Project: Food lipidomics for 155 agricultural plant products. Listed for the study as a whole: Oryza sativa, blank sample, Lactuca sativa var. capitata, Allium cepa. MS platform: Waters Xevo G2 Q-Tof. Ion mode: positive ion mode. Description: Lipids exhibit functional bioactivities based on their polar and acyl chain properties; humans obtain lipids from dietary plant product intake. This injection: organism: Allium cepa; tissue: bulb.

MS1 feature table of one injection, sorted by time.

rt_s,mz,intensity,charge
315,895.537,8.4e2,-
315,683.650,6.5e2,-
315,787.613,5.8e2,-
315,943.624,3.4e2,-
315,190.957,6.8e2,-
315,169.128,3.7e2,-
316,759.582,9.4e2,-
316,877.727,6.7e2,-
316,129.101,6.0e2,-
316,207.162,3.5e2,-
317,894.545,8.4e2,-
317,532.431,4.3e2,-
317,776.625,3.4e2,-
317,850.653,3.2e2,-
317,531.438,3.0e2,-
317,279.157,4.0e2,-
317,866.576,3.3e2,-
317,802.619,2.7e2,-
317,1023.700,9.6e2,-
317,1019.738,6.1e2,-
317,847.691,5.7e2,-
317,798.595,3.7e2,1
317,774.592,3.4e2,-
317,894.498,2.8e2,-
317,589.509,5.2e2,-
318,241.202,2.8e2,-
318,1018.734,7.5e2,-
318,1024.700,5.0e2,-
318,789.603,4.3e2,-
318,279.166,3.6e2,-
318,690.490,3.0e2,-
318,816.623,2.7e2,-
318,625.570,6.3e2,-
318,586.545,3.5e2,-
318,762.584,3.1e2,-
318,1019.717,2.6e2,-
319,167.035,4.5e2,-
319,788.651,4.0e2,-
319,1018.742,6.8e2,-
319,886.570,6.5e2,1
319,867.693,5.2e2,-
319,552.431,4.1e2,-
319,868.604,2.7e2,-
319,902.750,2.6e2,-
320,759.576,6.2e2,-
320,171.150,5.0e2,-
320,783.569,5.0e2,-
320,858.599,4.8e2,-
320,199.168,2.9e2,-
320,886.542,8.3e2,-
320,158.153,4.4e2,-
320,759.541,5.7e2,-
320,392.287,5.6e2,-
320,806.662,3.8e2,-
320,830.671,3.1e2,-
320,684.200,6.7e2,-
320,338.342,5.4e2,-
320,693.439,3.3e2,-
321,392.280,7.2e2,-
321,892.537,6.8e2,-
321,885.510,3.4e2,-
321,685.198,6.5e2,1
321,693.461,6.0e2,-
321,782.536,5.0e2,-
321,744.623,4.5e2,-
321,707.589,4.0e2,-
321,711.451,3.4e2,-
321,619.508,2.8e2,-
321,656.599,2.7e2,-
322,785.561,3.3e2,-
322,671.468,3.2e2,-
322,716.525,2.6e2,-
322,668.585,5.0e2,-
322,814.632,4.6e2,-
322,829.663,4.2e2,-
322,653.602,4.0e2,-
322,641.586,3.9e2,-
322,682.591,3.9e2,-
323,828.691,8.5e2,1
323,552.421,8.0e2,-
323,653.568,6.2e2,-
323,683.601,2.8e2,-
323,1212.027,7.8e2,1
323,655.605,3.4e2,-
324,828.671,8.9e2,-
324,814.641,6.0e2,-
324,749.612,5.1e2,-
324,279.160,4.4e2,-
324,634.497,4.3e2,-
324,627.586,3.8e2,-
325,314.277,4.1e2,-
325,808.679,3.5e2,-
325,701.423,3.1e2,-
325,578.518,8.6e2,-
325,653.581,7.2e2,-
325,846.703,6.1e2,-
325,748.612,3.4e2,-
326,893.557,3.3e2,-
326,785.587,9.2e2,-
326,848.668,7.5e2,-
326,758.548,5.2e2,-
326,859.652,3.9e2,-
326,728.642,3.7e2,-
326,566.550,3.0e2,-
326,111.092,3.0e2,-
326,553.426,2.9e2,-
327,621.548,9.1e2,-
327,844.611,8.2e2,1
327,788.654,5.3e2,-
327,847.692,3.9e2,-
327,788.609,2.7e2,-
327,758.578,9.4e2,1
327,710.467,6.6e2,-
327,759.572,6.6e2,-
327,644.528,5.1e2,-
327,859.626,3.4e2,-
328,785.567,6.1e2,-
328,694.596,3.8e2,-
328,1004.744,3.0e2,-
328,858.721,6.8e2,-
328,847.619,4.5e2,-
328,666.600,3.9e2,-
328,604.531,3.6e2,-
329,659.501,5.5e2,-
329,786.585,9.0e2,-
329,279.157,3.4e2,-
330,1003.764,7.6e2,-
330,708.620,3.2e2,-
330,790.654,3.1e2,-
330,392.291,5.6e2,-
330,573.481,3.7e2,-
330,729.437,2.9e2,-
330,714.506,2.6e2,-
330,827.679,5.3e2,1
330,880.676,4.4e2,1
330,695.461,4.2e2,-
330,680.591,3.8e2,-
331,826.654,7.7e2,-
331,167.036,4.3e2,-
331,814.635,3.5e2,-
331,130.051,2.7e2,-
331,849.633,2.7e2,-
331,118.089,3.4e2,-
331,802.623,8.0e2,-
331,604.541,5.0e2,-
331,761.611,3.7e2,-
331,908.517,2.9e2,-
331,671.458,3.3e2,-
332,188.961,9.7e2,-
332,690.489,4.7e2,-
332,1032.739,2.8e2,-
332,814.619,5.1e2,-
332,844.608,9.3e2,-
332,149.028,7.5e2,-
332,712.499,6.0e2,-
332,545.462,3.9e2,-
332,338.342,3.6e2,-
332,1034.788,3.3e2,-
332,693.438,3.2e2,-
332,892.522,2.6e2,-
332,826.638,5.3e2,-
332,822.604,5.0e2,1
332,816.659,3.7e2,-
332,762.585,3.2e2,-
333,893.543,3.4e2,-
333,714.501,2.6e2,1
333,847.617,5.1e2,-
333,1002.758,3.0e2,-
333,1032.766,2.8e2,-
333,782.570,7.9e2,1
333,759.585,4.3e2,-
333,679.587,3.7e2,-
333,716.518,2.7e2,-
333,689.493,5.4e2,-
334,790.648,3.3e2,-
334,886.554,2.8e2,-
334,241.204,3.4e2,-
334,689.500,9.2e2,-
334,118.086,3.9e2,-
334,279.163,3.4e2,-
334,639.549,2.9e2,-
334,678.577,2.6e2,-
334,219.170,2.6e2,-
335,845.606,7.4e2,-
335,171.149,5.1e2,-
335,665.595,4.7e2,-
335,810.664,4.1e2,-
335,790.679,3.5e2,-
335,692.518,3.2e2,-
335,844.672,2.9e2,-
335,662.614,6.4e2,-
335,872.633,5.7e2,-
335,847.616,5.5e2,-
335,844.613,5.6e2,-
335,698.678,4.2e2,-
336,1020.763,6.2e2,-
336,392.289,5.6e2,-
336,338.348,5.0e2,-
336,1027.706,4.4e2,-
336,118.088,3.7e2,-
336,603.529,3.3e2,-
336,783.556,5.1e2,-
336,573.495,4.0e2,-
336,695.466,3.2e2,-
337,1025.717,3.9e2,-
337,759.585,3.9e2,-
337,642.632,3.8e2,-
337,860.651,3.3e2,-
337,648.638,2.9e2,-
337,652.651,4.0e2,-
337,1021.742,3.9e2,-
337,171.144,3.8e2,-
337,814.631,3.6e2,-
337,856.687,7.3e2,-
337,651.640,5.6e2,-
337,279.158,5.1e2,-
337,665.578,4.9e2,-
337,662.598,3.7e2,-
337,829.698,5.9e2,-
337,712.483,5.6e2,-
337,129.103,4.7e2,-
338,845.604,4.4e2,-
338,167.031,3.6e2,-
338,860.644,6.5e2,1
338,847.632,5.9e2,-
338,207.164,3.7e2,-
338,228.200,3.7e2,-
339,845.620,4.5e2,-
339,714.494,4.2e2,-
339,575.498,3.5e2,-
339,844.600,7.3e2,-
339,710.488,6.5e2,-
339,169.131,5.5e2,-
339,684.605,5.3e2,-
339,693.444,4.6e2,-
339,171.148,4.0e2,-
339,691.521,2.8e2,-
339,761.596,8.3e2,-
339,758.554,6.8e2,-
339,872.661,5.0e2,-
339,859.613,4.7e2,-
339,885.544,4.3e2,-
339,427.377,3.3e2,-
339,338.352,3.2e2,-
339,840.669,2.6e2,-
339,712.496,5.6e2,-
339,653.634,5.5e2,-
339,690.498,4.8e2,-
339,817.628,3.4e2,-
340,149.932,9.2e2,-
340,786.599,8.4e2,-
340,995.782,6.9e2,-
340,392.278,4.8e2,-
340,857.680,3.1e2,-
340,626.588,2.8e2,-
340,759.655,2.8e2,-
340,945.561,2.7e2,-
340,846.639,7.6e2,-
340,759.576,7.2e2,-
340,239.146,4.1e2,-
340,861.635,3.8e2,-
340,996.772,5.7e2,-
340,593.613,4.1e2,-
340,843.663,8.8e2,-
340,801.623,4.6e2,-
340,671.463,3.8e2,1
341,783.578,4.3e2,-
341,1000.716,4.0e2,-
341,856.720,3.1e2,-
341,860.720,2.6e2,-
341,929.763,2.6e2,-
341,784.599,8.4e2,-
341,873.636,6.6e2,1
341,1001.740,4.1e2,-
341,701.603,3.6e2,-
341,805.675,3.6e2,-
341,719.443,3.1e2,-
341,683.600,6.6e2,-
341,129.103,5.2e2,-
341,816.626,3.3e2,-
341,1000.740,3.3e2,-
341,392.299,2.7e2,-
341,995.754,5.6e2,-
341,171.152,4.2e2,-
342,873.655,6.2e2,1
342,980.751,3.8e2,-
342,710.678,2.7e2,-
342,427.365,5.6e2,-
342,714.512,3.8e2,-
342,599.496,3.6e2,-
342,924.797,3.5e2,-
342,111.093,3.1e2,-
342,800.602,3.0e2,-
342,711.483,3.0e2,-
342,828.686,7.3e2,-
342,996.789,3.4e2,-
342,782.571,8.1e2,-
342,1065.824,6.7e2,-
342,338.341,4.2e2,-
343,712.470,4.5e2,-
343,787.620,3.6e2,-
343,207.158,2.6e2,-
343,874.722,7.2e2,-
343,689.487,5.0e2,-
343,241.203,4.8e2,-
343,690.523,4.1e2,-
343,671.472,3.7e2,-
343,684.603,3.5e2,-
343,1022.812,9.6e2,-
343,895.717,8.1e2,-
343,167.036,3.6e2,-
344,710.467,6.6e2,-
344,1063.830,5.4e2,-
344,995.778,3.5e2,-
344,392.284,3.1e2,-
344,279.166,2.8e2,-
344,1023.796,7.6e2,-
344,761.592,5.5e2,-
344,848.630,4.1e2,-
344,1042.728,4.5e2,1
344,893.532,4.0e2,-
344,1113.674,3.1e2,-
344,874.635,3.0e2,-
344,804.663,2.8e2,-
344,654.592,7.7e2,-
344,874.679,4.6e2,-
344,279.154,3.8e2,-
344,1091.844,3.5e2,1
345,118.088,5.1e2,-
345,783.585,3.5e2,-
345,1027.758,9.2e2,-
345,1052.710,6.0e2,-
345,895.701,4.2e2,-
345,710.634,4.0e2,-
345,712.483,2.8e2,-
345,816.662,9.4e2,-
345,1048.782,3.5e2,-
345,693.450,3.2e2,-
345,916.557,3.1e2,-
345,762.584,3.1e2,-
345,860.658,7.8e2,-
345,1062.816,7.3e2,-
345,873.615,7.1e2,-
345,847.616,5.6e2,-
345,171.150,4.6e2,-
345,601.516,4.1e2,-
345,1112.666,4.0e2,-
345,845.614,3.4e2,-
345,153.134,2.8e2,-
346,149.027,6.6e2,-
346,848.641,6.0e2,-
346,885.551,5.2e2,1
346,759.586,5.1e2,-
346,967.752,4.1e2,-
346,874.630,4.1e2,-
346,836.602,3.7e2,-
346,916.583,3.2e2,-
346,995.779,3.0e2,-
346,392.289,7.2e2,-
346,1052.760,4.4e2,-
346,836.628,3.8e2,-
346,694.449,2.9e2,-
346,575.498,2.9e2,-
346,888.566,8.1e2,-
346,338.338,3.9e2,-
346,167.032,3.4e2,-
346,695.460,2.9e2,-
347,690.509,7.6e2,-
347,761.606,5.2e2,-
347,894.708,5.1e2,-
347,979.775,3.9e2,-
347,1027.786,9.8e2,-
347,846.612,9.6e2,-
347,785.594,7.4e2,-
347,1052.726,6.0e2,-
347,762.574,3.0e2,-
347,1027.746,7.6e2,-
347,844.605,7.3e2,-
347,860.634,4.7e2,-
347,1023.813,4.1e2,-
347,872.619,7.8e2,1
347,830.667,6.6e2,-
347,816.646,5.6e2,-
347,1063.833,3.3e2,-
348,1046.766,8.9e2,-
348,831.682,7.4e2,-
348,712.507,6.1e2,-
348,241.204,4.2e2,-
348,856.692,3.0e2,-
348,692.509,2.7e2,-
348,816.661,6.6e2,-
348,787.610,4.0e2,-
348,1047.798,3.7e2,-
348,190.958,9.0e2,-
348,782.566,7.3e2,1
348,171.149,4.3e2,-
348,118.087,3.7e2,-
348,759.547,3.4e2,-
348,1028.785,3.0e2,-
348,1117.931,2.7e2,-
